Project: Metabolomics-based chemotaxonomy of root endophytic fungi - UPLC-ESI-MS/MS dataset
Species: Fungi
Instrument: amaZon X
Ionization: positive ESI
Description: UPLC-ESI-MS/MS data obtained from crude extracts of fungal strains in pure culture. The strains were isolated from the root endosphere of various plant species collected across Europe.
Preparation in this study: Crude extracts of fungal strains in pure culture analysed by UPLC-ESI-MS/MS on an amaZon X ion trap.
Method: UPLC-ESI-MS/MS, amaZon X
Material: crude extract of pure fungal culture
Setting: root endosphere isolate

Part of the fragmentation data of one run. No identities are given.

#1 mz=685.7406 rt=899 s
212.991 <38>
214.146 <25>
282.134 <61>
302.865 <36>
342.803 <20>
343.990 <29>
347.145 <14>
405.303 <65>
419.147 <25>
422.022 <24>
427.210 <20>
428.053 <36>
429.074 <100>
451.960 <40>
463.084 <72>
474.684 <23>
475.148 <35>
483.147 <35>
488.178 <30>
495.063 <79>
517.210 <34>
519.178 <22>
526.949 <27>
531.429 <25>
557.209 <45>
596.147 <57>
599.226 <27>
616.024 <18>
616.508 <16>
631.179 <21>
639.304 <36>
640.424 <20>
651.085 <82>
654.522 <22>
667.054 <34>
668.616 <22>

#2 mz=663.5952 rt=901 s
226.991 <4>
270.897 <2>
281.990 <6>
335.928 <3>
378.116 <2>
379.084 <3>
409.897 <3>
435.209 <3>
439.080 <7>
461.085 <3>
467.116 <2>
495.063 <6>
496.084 <14>
507.268 <3>
508.085 <6>
543.055 <2>
548.287 <3>
551.201 <39>
551.751 <2>
552.023 <8>
552.270 <18>
553.129 <12>
553.900 <5>
567.272 <3>
577.366 <5>
581.179 <3>
607.288 <100>
607.748 <8>
608.205 <18>
608.368 <12>
608.817 <4>
612.723 <5>
644.390 <4>
646.620 <8>
647.336 <3>
661.645 <5>

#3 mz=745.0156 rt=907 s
247.053 <2>
337.115 <2>
373.209 <2>
381.022 <2>
434.978 <2>
486.116 <4>
487.272 <2>
491.022 <2>
495.085 <4>
500.897 <5>
503.084 <3>
504.272 <2>
551.155 <4>
574.303 <2>
587.490 <2>
597.338 <2>
607.298 <9>
608.249 <3>
608.449 <5>
609.366 <3>
618.366 <2>
618.996 <2>
638.741 <4>
643.272 <3>
647.517 <3>
663.375 <55>
664.345 <100>
665.337 <26>
690.428 <3>
710.459 <3>
721.741 <3>
725.303 <2>
727.398 <5>
729.397 <3>
742.549 <2>
742.782 <2>

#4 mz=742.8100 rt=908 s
248.120 <3>
401.241 <1>
449.033 <2>
456.147 <1>
459.022 <1>
463.032 <2>
551.266 <2>
552.167 <3>
575.272 <1>
603.480 <1>
607.329 <18>
608.286 <10>
608.578 <2>
663.375 <100>
663.906 <3>
664.329 <42>
664.778 <1>
665.372 <8>
668.990 <2>
698.428 <1>
707.443 <1>
718.803 <1>
723.418 <1>

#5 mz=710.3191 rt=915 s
259.052 <15>
259.282 <5>
260.099 <3>
272.051 <5>
276.128 <61>
277.106 <8>
294.196 <4>
295.059 <5>
312.204 <3>
367.986 <5>
369.274 <3>
429.121 <3>
456.272 <2>
507.867 <3>
512.359 <3>
523.272 <3>
530.364 <100>
531.346 <45>
532.391 <31>
533.411 <12>
548.392 <48>
549.404 <6>
553.210 <3>
607.283 <32>
608.263 <7>
609.261 <3>
627.334 <3>
640.428 <3>
663.333 <66>
663.971 <3>
664.310 <18>
664.429 <3>
664.591 <3>
665.252 <10>
666.557 <3>
708.497 <4>

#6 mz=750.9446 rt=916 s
301.178 <2>
320.138 <8>
342.992 <4>
390.116 <5>
425.053 <3>
450.085 <2>
463.207 <13>
464.134 <3>
464.435 <2>
466.084 <2>
481.278 <5>
486.991 <6>
493.022 <3>
493.774 <5>
495.240 <3>
496.148 <100>
497.167 <32>
499.071 <4>
506.206 <5>
509.248 <4>
524.230 <10>
552.159 <5>
570.325 <23>
570.525 <10>
588.415 <32>
589.450 <19>
590.508 <5>
616.491 <3>
630.422 <6>
706.553 <4>
709.360 <5>
731.525 <5>
732.389 <25>
732.586 <3>
733.491 <20>
749.085 <5>

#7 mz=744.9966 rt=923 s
318.116 <5>
334.991 <8>
335.221 <4>
358.834 <3>
377.053 <5>
404.742 <4>
430.053 <14>
444.147 <6>
447.928 <3>
463.152 <6>
529.209 <3>
543.178 <3>
545.147 <5>
547.053 <9>
569.585 <3>
589.053 <4>
607.451 <3>
608.212 <4>
608.388 <7>
609.303 <3>
633.647 <3>
657.555 <6>
658.435 <4>
661.365 <5>
663.334 <14>
663.716 <3>
664.358 <100>
664.887 <10>
665.274 <23>
665.477 <3>
665.753 <3>
666.118 <3>
666.346 <4>
696.993 <7>
711.221 <4>
742.991 <6>

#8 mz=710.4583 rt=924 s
217.147 <4>
246.949 <7>
259.081 <19>
272.141 <12>
276.138 <16>
277.171 <10>
294.303 <6>
385.116 <7>
453.209 <5>
456.428 <6>
470.311 <5>
495.242 <5>
530.358 <30>
531.401 <16>
531.961 <10>
532.340 <36>
548.407 <19>
549.470 <13>
599.553 <5>
602.397 <4>
607.351 <5>
608.306 <18>
609.158 <14>
630.407 <8>
631.522 <8>
641.460 <7>
647.244 <12>
663.272 <13>
664.010 <8>
664.334 <100>
665.455 <37>
665.824 <5>
667.263 <13>
690.732 <6>
691.460 <4>
708.436 <15>

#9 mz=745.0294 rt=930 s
265.178 <6>
310.928 <4>
367.960 <5>
417.899 <8>
433.991 <8>
464.310 <9>
489.099 <3>
503.303 <7>
545.210 <3>
549.116 <4>
555.180 <6>
575.334 <8>
589.083 <5>
603.304 <5>
603.680 <7>
608.225 <10>
609.240 <17>
610.240 <5>
621.433 <6>
627.584 <13>
657.429 <3>
662.147 <8>
663.444 <21>
664.356 <100>
665.134 <6>
665.375 <4>
665.559 <3>
667.303 <5>
674.531 <6>
674.681 <5>
686.522 <7>
691.530 <4>
699.085 <3>
700.429 <11>
710.525 <4>
743.472 <47>

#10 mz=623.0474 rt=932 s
198.079 <2>
214.928 <8>
266.833 <3>
279.053 <5>
308.956 <1>
313.021 <4>
340.303 <7>
364.924 <2>
367.147 <7>
368.144 <6>
379.923 <1>
405.210 <11>
434.334 <9>
453.086 <12>
459.303 <6>
487.208 <3>
499.210 <22>
513.272 <11>
538.491 <11>
539.178 <8>
603.567 <19>
605.513 <5>
606.366 <7>
621.337 <100>
621.532 <61>

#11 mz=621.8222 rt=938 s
323.143 <4>
366.271 <10>
367.138 <62>
392.397 <49>
426.241 <20>
448.084 <37>
458.147 <17>
462.055 <43>
481.052 <8>
481.399 <28>
507.210 <16>
522.304 <19>
530.303 <58>
538.361 <4>
539.301 <10>
541.611 <4>
551.210 <21>
562.272 <19>
602.679 <28>
603.261 <5>
604.297 <5>
605.267 <6>
620.296 <100>

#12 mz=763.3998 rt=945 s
414.231 <1>
545.226 <1>
547.266 <2>
560.681 <1>
560.939 <1>
561.219 <5>
562.259 <3>
663.409 <2>
681.392 <100>
682.359 <49>
683.303 <13>
684.308 <3>
757.379 <3>
758.612 <2>
759.531 <2>
